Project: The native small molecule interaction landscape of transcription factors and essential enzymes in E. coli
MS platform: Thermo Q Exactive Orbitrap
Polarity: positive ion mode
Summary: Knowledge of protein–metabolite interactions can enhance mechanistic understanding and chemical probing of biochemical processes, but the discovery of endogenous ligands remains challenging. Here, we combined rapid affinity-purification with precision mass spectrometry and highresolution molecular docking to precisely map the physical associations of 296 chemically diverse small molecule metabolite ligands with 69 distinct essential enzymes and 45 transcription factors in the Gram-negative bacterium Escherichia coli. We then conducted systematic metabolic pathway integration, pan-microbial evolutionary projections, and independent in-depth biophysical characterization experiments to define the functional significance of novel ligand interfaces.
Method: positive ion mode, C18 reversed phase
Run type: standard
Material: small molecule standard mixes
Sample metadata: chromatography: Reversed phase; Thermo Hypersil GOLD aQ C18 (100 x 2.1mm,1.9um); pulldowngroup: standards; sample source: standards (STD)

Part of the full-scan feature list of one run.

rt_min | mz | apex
7.70 | 331.329 | 1.6e5
7.70 | 655.317 | 1.5e5
7.70 | 640.231 | 1.4e5
7.70 | 670.438 | 1.1e5
7.70 | 366.324 | 9.6e4
7.70 | 327.307 | 8.6e4
7.70 | 614.572 | 7.0e4
7.70 | 683.435 | 7.0e4
7.70 | 167.143 | 4.5e4
7.70 | 874.967 | 4.5e4
7.70 | 155.107 | 4.3e4
7.72 | 268.271 | 4.3e4
7.72 | 273.109 | 3.9e4
7.72 | 177.055 | 3.3e4
7.73 | 221.084 | 2.2e5
7.73 | 239.095 | 2.1e5
7.73 | 443.141 | 9.9e4
7.73 | 517.159 | 7.6e4
7.73 | 449.361 | 6.5e4
7.73 | 642.408 | 5.5e4
7.73 | 467.875 | 3.8e4
7.75 | 369.122 | 2.1e5
7.75 | 295.103 | 1.2e5
7.75 | 712.486 | 7.8e4
7.75 | 281.050 | 6.5e4
7.75 | 726.502 | 6.4e4
7.75 | 225.043 | 5.9e4
7.75 | 917.015 | 4.2e4
7.75 | 353.157 | 3.8e4
7.77 | 607.391 | 1.5e5
7.77 | 573.521 | 4.6e4
7.77 | 341.267 | 4.0e4
7.77 | 279.120 | 3.9e4
7.80 | 658.292 | 1.0e5
7.80 | 245.078 | 4.1e4
7.82 | 654.647 | 1.8e5
7.82 | 372.374 | 1.0e5
7.82 | 192.972 | 4.6e4
7.82 | 193.159 | 3.8e4
7.82 | 247.169 | 3.7e4
7.84 | 760.233 | 2.2e5
7.84 | 677.334 | 2.0e5
7.84 | 484.472 | 1.1e5
7.84 | 495.489 | 6.5e4
7.84 | 769.585 | 5.3e4
7.84 | 285.131 | 3.6e4
7.85 | 579.546 | 9.1e4
7.85 | 368.388 | 6.6e4
7.85 | 269.284 | 4.3e4
7.87 | 643.372 | 1.6e5
7.87 | 221.154 | 5.2e4
7.87 | 437.435 | 4.9e4
7.87 | 526.483 | 4.8e4
7.87 | 617.548 | 4.8e4
7.87 | 665.355 | 4.3e4
7.87 | 494.191 | 3.9e4
7.87 | 161.096 | 3.8e4
7.89 | 653.644 | 2.9e5
7.89 | 521.529 | 1.3e5
7.89 | 631.538 | 9.9e4
7.89 | 259.245 | 8.4e4
7.89 | 623.387 | 8.0e4
7.89 | 607.579 | 8.0e4
7.89 | 341.323 | 4.5e4
7.89 | 372.348 | 3.7e4
7.89 | 287.222 | 3.6e4
7.90 | 609.557 | 1.9e5
7.90 | 331.320 | 1.8e5
7.90 | 327.078 | 4.0e4
7.92 | 346.339 | 2.7e5
7.92 | 193.131 | 4.8e4
7.92 | 327.178 | 4.3e4
7.92 | 311.220 | 3.5e4
7.94 | 291.157 | 4.0e4
7.94 | 571.461 | 3.8e4
7.96 | 427.378 | 2.6e5
7.97 | 165.127 | 3.8e4
7.97 | 409.329 | 3.7e4
7.99 | 297.082 | 3.8e4
8.01 | 335.219 | 4.6e4
8.01 | 531.387 | 4.2e4
8.01 | 295.263 | 3.8e4
8.01 | 459.404 | 3.7e4
8.01 | 249.258 | 3.5e4
8.03 | 294.957 | 4.3e4
8.06 | 540.548 | 5.0e4
8.06 | 169.122 | 4.9e4
8.06 | 335.183 | 3.9e4
8.08 | 254.247 | 9.3e4
8.08 | 225.149 | 5.0e4
8.08 | 367.173 | 3.7e4
8.08 | 253.104 | 3.7e4
8.08 | 291.230 | 3.6e4
8.08 | 180.102 | 3.3e4
8.09 | 567.556 | 9.0e4
8.09 | 273.261 | 7.2e4
8.09 | 395.389 | 5.2e4
8.09 | 737.575 | 4.8e4
8.09 | 655.647 | 4.7e4
8.09 | 253.180 | 4.7e4
8.09 | 371.226 | 4.3e4
8.09 | 269.174 | 3.9e4
8.11 | 629.192 | 1.3e5
8.11 | 221.084 | 6.0e4
8.11 | 197.118 | 4.8e4
8.11 | 337.162 | 3.8e4
8.11 | 781.942 | 3.6e4
8.11 | 904.002 | 3.5e4
8.13 | 258.279 | 3.7e4
8.15 | 265.105 | 4.3e4
8.15 | 225.043 | 3.5e4
8.16 | 683.349 | 1.3e5
8.16 | 327.326 | 1.0e5
8.16 | 207.174 | 4.3e4
8.16 | 191.179 | 4.1e4
8.18 | 583.597 | 8.5e4
8.18 | 394.353 | 3.5e4
8.23 | 225.185 | 6.0e4
8.25 | 701.410 | 2.6e5
8.25 | 710.285 | 2.2e5
8.25 | 430.913 | 2.0e5
8.25 | 369.351 | 1.7e5
8.25 | 535.520 | 8.3e4
8.25 | 297.131 | 6.2e4
8.25 | 349.182 | 5.8e4
8.25 | 201.073 | 4.7e4
8.25 | 781.941 | 4.7e4
8.27 | 607.614 | 6.9e4
8.27 | 325.236 | 6.3e4
8.27 | 341.267 | 5.8e4
8.27 | 291.194 | 5.4e4
8.27 | 567.213 | 5.3e4
8.27 | 334.170 | 5.2e4
8.27 | 732.618 | 4.9e4
8.27 | 457.242 | 4.9e4
8.27 | 183.138 | 4.4e4
8.28 | 748.540 | 2.6e5
8.28 | 439.202 | 2.5e5
8.28 | 383.140 | 2.4e5
8.28 | 753.419 | 1.7e5
8.28 | 767.376 | 1.6e5
8.28 | 741.464 | 1.4e5
8.28 | 441.267 | 1.1e5
8.28 | 762.559 | 9.9e4
8.28 | 753.350 | 9.9e4
8.28 | 662.445 | 9.0e4
8.28 | 670.411 | 8.9e4
8.28 | 735.661 | 8.5e4
8.28 | 803.447 | 7.3e4
8.28 | 636.533 | 6.4e4
8.28 | 262.238 | 5.8e4
8.28 | 353.157 | 5.2e4
8.28 | 734.525 | 5.2e4
8.30 | 495.264 | 2.4e5
8.30 | 677.467 | 2.1e5
8.30 | 251.046 | 1.4e5
8.30 | 804.380 | 9.9e4
8.30 | 669.460 | 9.7e4
8.30 | 744.397 | 9.3e4
8.30 | 762.382 | 8.8e4
8.30 | 637.588 | 7.8e4
8.30 | 761.383 | 7.7e4
8.30 | 547.490 | 7.0e4
8.30 | 389.326 | 6.5e4
8.30 | 253.253 | 5.2e4
8.32 | 428.381 | 9.0e4
8.32 | 624.625 | 7.0e4
8.32 | 245.099 | 6.4e4
8.33 | 628.499 | 5.1e4
8.35 | 545.501 | 2.3e5
8.35 | 546.488 | 1.6e5
8.35 | 267.232 | 5.3e4
8.35 | 221.190 | 4.8e4
8.37 | 679.510 | 3.0e5
8.37 | 346.348 | 6.7e4
8.37 | 285.278 | 5.9e4
8.37 | 721.574 | 5.2e4
8.37 | 607.575 | 5.2e4
8.38 | 376.342 | 4.7e4
8.38 | 365.167 | 4.4e4
8.38 | 395.388 | 4.2e4
8.38 | 275.163 | 4.2e4
8.40 | 681.445 | 2.0e5
8.40 | 531.387 | 5.2e4
8.40 | 191.179 | 4.6e4
8.40 | 161.096 | 4.3e4
8.42 | 174.029 | 5.4e4
8.42 | 299.258 | 5.1e4
8.42 | 481.473 | 5.0e4
8.42 | 409.311 | 4.8e4
8.42 | 155.107 | 4.7e4
8.42 | 307.189 | 4.7e4
8.42 | 467.875 | 4.7e4
8.44 | 699.596 | 6.8e4
8.44 | 351.305 | 5.3e4
8.44 | 293.246 | 4.4e4
8.44 | 311.220 | 4.2e4
8.44 | 167.143 | 3.8e4
8.45 | 563.576 | 8.2e4
8.45 | 215.089 | 4.4e4
